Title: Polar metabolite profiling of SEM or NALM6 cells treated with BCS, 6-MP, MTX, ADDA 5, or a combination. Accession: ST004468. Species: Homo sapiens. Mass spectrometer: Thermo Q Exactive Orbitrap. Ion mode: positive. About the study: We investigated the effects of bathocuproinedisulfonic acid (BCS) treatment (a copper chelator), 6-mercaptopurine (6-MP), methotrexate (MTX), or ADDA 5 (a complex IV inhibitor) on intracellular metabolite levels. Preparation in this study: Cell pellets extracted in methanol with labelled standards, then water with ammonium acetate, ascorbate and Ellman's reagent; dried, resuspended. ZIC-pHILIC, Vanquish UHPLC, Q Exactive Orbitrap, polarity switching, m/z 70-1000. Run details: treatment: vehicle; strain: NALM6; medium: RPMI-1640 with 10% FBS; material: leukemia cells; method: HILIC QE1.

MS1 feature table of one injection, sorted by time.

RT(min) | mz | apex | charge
3.31 | 119.060 | 3.5e5 | -
3.31 | 193.078 | 3.4e5 | -
3.31 | 169.060 | 2.9e5 | -
3.31 | 267.083 | 2.7e5 | -
3.31 | 242.065 | 2.3e5 | -
3.31 | 200.102 | 2.0e5 | -
3.31 | 146.117 | 1.8e5 | -
3.31 | 356.108 | 1.6e5 | -
3.31 | 167.089 | 1.5e5 | -
3.31 | 257.185 | 1.2e5 | -
3.31 | 150.026 | 1.1e5 | -
3.31 | 91.724 | 1.0e5 | -
3.34 | 449.968 | 4.6e5 | -
3.34 | 257.058 | 2.9e5 | -
3.34 | 268.092 | 2.4e5 | -
3.34 | 215.139 | 1.7e5 | -
3.34 | 753.561 | 1.6e5 | -
3.34 | 113.107 | 1.3e5 | -
3.34 | 178.159 | 1.1e5 | -
3.37 | 178.049 | 1.1e5 | -
3.37 | 168.088 | 9.8e4 | -
3.39 | 202.107 | 3.3e5 | -
3.39 | 290.087 | 3.3e5 | -
3.39 | 113.065 | 3.1e5 | -
3.39 | 179.081 | 3.1e5 | -
3.39 | 337.048 | 1.7e5 | -
3.39 | 251.185 | 1.5e5 | -
3.42 | 152.070 | 7.2e5 | -
3.42 | 115.039 | 6.9e5 | -
3.42 | 144.065 | 6.2e5 | -
3.42 | 816.931 | 5.5e5 | -
3.42 | 202.071 | 5.5e5 | -
3.42 | 190.097 | 5.4e5 | -
3.42 | 841.949 | 5.1e5 | 1
3.42 | 268.128 | 3.6e5 | -
3.42 | 163.097 | 3.1e5 | -
3.42 | 266.066 | 2.5e5 | -
3.42 | 257.094 | 2.0e5 | -
3.42 | 158.081 | 1.6e5 | -
3.42 | 134.060 | 1.4e5 | -
3.42 | 228.232 | 1.4e5 | -
3.42 | 278.113 | 1.3e5 | -
3.42 | 359.371 | 1.0e5 | -
3.42 | 774.633 | 9.9e4 | -
3.45 | 114.068 | 6.0e5 | -
3.45 | 156.076 | 5.6e5 | -
3.45 | 445.945 | 4.8e5 | -
3.45 | 299.123 | 2.8e5 | -
3.45 | 367.059 | 1.7e5 | -
3.45 | 150.127 | 1.4e5 | -
3.45 | 131.085 | 1.3e5 | -
3.45 | 428.950 | 1.3e5 | -
3.47 | 111.066 | 7.5e5 | -
3.47 | 140.082 | 6.8e5 | -
3.47 | 136.087 | 6.6e5 | -
3.47 | 124.123 | 6.0e5 | -
3.47 | 332.331 | 5.9e5 | 1
3.47 | 113.075 | 5.2e5 | -
3.47 | 124.094 | 5.0e5 | -
3.47 | 139.074 | 3.4e5 | -
3.47 | 97.076 | 2.7e5 | -
3.47 | 113.065 | 2.3e5 | -
3.47 | 491.983 | 2.2e5 | -
3.47 | 135.080 | 2.0e5 | -
3.47 | 113.102 | 1.8e5 | -
3.47 | 113.078 | 1.7e5 | -
3.47 | 290.240 | 1.2e5 | -
3.50 | 113.074 | 6.9e5 | -
3.50 | 113.076 | 3.3e5 | -
3.50 | 109.076 | 2.5e5 | -
3.50 | 101.034 | 1.4e5 | -
3.50 | 398.977 | 1.3e5 | -
3.50 | 396.961 | 1.3e5 | -
3.50 | 192.086 | 1.1e5 | -
3.50 | 396.085 | 9.3e4 | -
3.52 | 215.066 | 4.6e5 | -
3.52 | 113.067 | 3.7e5 | -
3.52 | 136.021 | 1.9e5 | -
3.52 | 440.054 | 1.4e5 | -
3.52 | 453.161 | 1.3e5 | -
3.55 | 271.092 | 4.9e5 | -
3.55 | 449.980 | 1.8e5 | -
3.55 | 113.078 | 1.4e5 | -
3.55 | 436.931 | 1.0e5 | -
3.58 | 124.096 | 4.1e5 | -
3.58 | 233.113 | 2.5e5 | -
3.58 | 163.050 | 1.9e5 | -
3.58 | 359.054 | 1.9e5 | -
3.58 | 113.023 | 1.7e5 | -
3.58 | 216.100 | 1.3e5 | -
3.58 | 259.128 | 1.2e5 | -
3.60 | 815.935 | 7.7e5 | -
3.60 | 285.053 | 4.9e5 | -
3.60 | 270.096 | 3.1e5 | -
3.60 | 235.007 | 1.6e5 | -
3.60 | 830.904 | 1.5e5 | -
3.60 | 196.006 | 1.1e5 | -
3.60 | 813.682 | 1.1e5 | -
3.60 | 748.616 | 7.7e4 | -
3.63 | 245.095 | 3.0e5 | -
3.63 | 211.169 | 1.1e5 | -
3.63 | 152.016 | 9.5e4 | -
3.66 | 434.935 | 6.1e5 | 1
3.66 | 324.017 | 4.1e5 | -
3.66 | 257.090 | 3.7e5 | -
3.66 | 140.034 | 3.2e5 | -
3.66 | 254.107 | 3.2e5 | -
3.66 | 342.027 | 2.9e5 | -
3.66 | 420.956 | 2.5e5 | -
3.66 | 540.037 | 1.8e5 | -
3.66 | 230.065 | 1.8e5 | -
3.66 | 312.126 | 1.3e5 | -
3.66 | 215.074 | 1.2e5 | -
3.66 | 442.037 | 1.1e5 | -
3.66 | 117.066 | 8.3e4 | -
3.66 | 165.113 | 8.0e4 | -
3.68 | 241.154 | 5.4e5 | -
3.68 | 218.138 | 4.8e5 | -
3.68 | 315.118 | 4.6e5 | -
3.68 | 154.050 | 4.4e5 | -
3.68 | 419.964 | 3.9e5 | -
3.68 | 114.055 | 2.8e5 | -
3.68 | 309.065 | 1.4e5 | -
3.68 | 200.183 | 1.3e5 | -
3.68 | 276.195 | 1.3e5 | -
3.68 | 421.335 | 1.2e5 | -
3.68 | 664.456 | 1.1e5 | -
3.71 | 227.066 | 1.3e5 | -
3.71 | 345.129 | 1.1e5 | -
3.74 | 139.050 | 6.0e5 | -
3.74 | 251.102 | 1.7e5 | -
3.74 | 184.097 | 8.9e4 | -
3.76 | 184.071 | 4.7e5 | -
3.76 | 290.123 | 1.7e5 | -
3.76 | 484.253 | 1.6e5 | -
3.76 | 237.086 | 1.6e5 | -
3.76 | 173.055 | 1.4e5 | -
3.76 | 772.619 | 8.8e4 | -
3.79 | 455.032 | 3.7e5 | -
3.79 | 227.048 | 3.3e5 | -
3.79 | 361.124 | 1.9e5 | -
3.79 | 161.082 | 1.2e5 | -
3.79 | 258.060 | 1.1e5 | -
3.79 | 548.228 | 8.6e4 | -
3.82 | 226.118 | 1.5e5 | -
3.82 | 181.990 | 1.5e5 | -
3.82 | 229.154 | 1.4e5 | -
3.82 | 282.132 | 1.1e5 | -
3.82 | 403.005 | 9.7e4 | -
3.82 | 253.082 | 9.6e4 | -
3.84 | 155.045 | 4.4e5 | -
3.84 | 217.082 | 4.1e5 | -
3.84 | 199.071 | 3.7e5 | -
3.84 | 124.096 | 3.6e5 | -
3.84 | 164.082 | 1.5e5 | -
3.84 | 167.045 | 1.1e5 | -
3.87 | 137.059 | 6.7e5 | -
3.87 | 281.099 | 4.6e5 | -
3.87 | 287.123 | 3.4e5 | -
3.87 | 86.060 | 2.7e5 | -
3.87 | 124.051 | 2.4e5 | -
3.87 | 303.071 | 2.4e5 | -
3.87 | 136.067 | 1.9e5 | -
3.87 | 334.113 | 1.2e5 | -
3.87 | 158.090 | 1.2e5 | -
3.87 | 172.141 | 9.6e4 | -
3.87 | 157.133 | 9.6e4 | -
3.90 | 284.069 | 7.9e5 | -
3.90 | 187.071 | 3.1e5 | -
3.90 | 146.117 | 1.5e5 | -
3.90 | 323.087 | 1.1e5 | -
3.90 | 144.079 | 9.8e4 | -
3.90 | 763.597 | 9.7e4 | -
3.92 | 146.081 | 3.0e5 | -
3.92 | 136.056 | 2.2e5 | -
3.92 | 191.066 | 1.3e5 | -
3.92 | 167.154 | 7.6e4 | -
3.95 | 128.101 | 6.8e5 | -
3.95 | 198.076 | 5.6e5 | -
3.95 | 111.081 | 5.4e5 | -
3.95 | 241.081 | 3.4e5 | -
3.95 | 259.092 | 3.1e5 | -
3.95 | 286.091 | 2.8e5 | -
3.95 | 119.035 | 1.8e5 | -
3.95 | 146.044 | 1.4e5 | -
3.95 | 251.185 | 1.3e5 | -
3.95 | 830.904 | 1.2e5 | -
3.95 | 169.068 | 1.1e5 | -
3.95 | 225.069 | 8.8e4 | -
3.95 | 299.087 | 7.0e4 | -
3.97 | 118.065 | 2.9e5 | -
3.97 | 152.107 | 1.9e5 | -
3.97 | 103.054 | 1.8e5 | -
3.97 | 149.059 | 1.4e5 | -
3.97 | 237.163 | 9.9e4 | -
3.97 | 171.103 | 9.0e4 | -
4.00 | 124.082 | 7.8e5 | -
4.00 | 162.055 | 2.9e5 | -
4.00 | 200.001 | 1.1e5 | -
4.00 | 354.336 | 9.4e4 | -
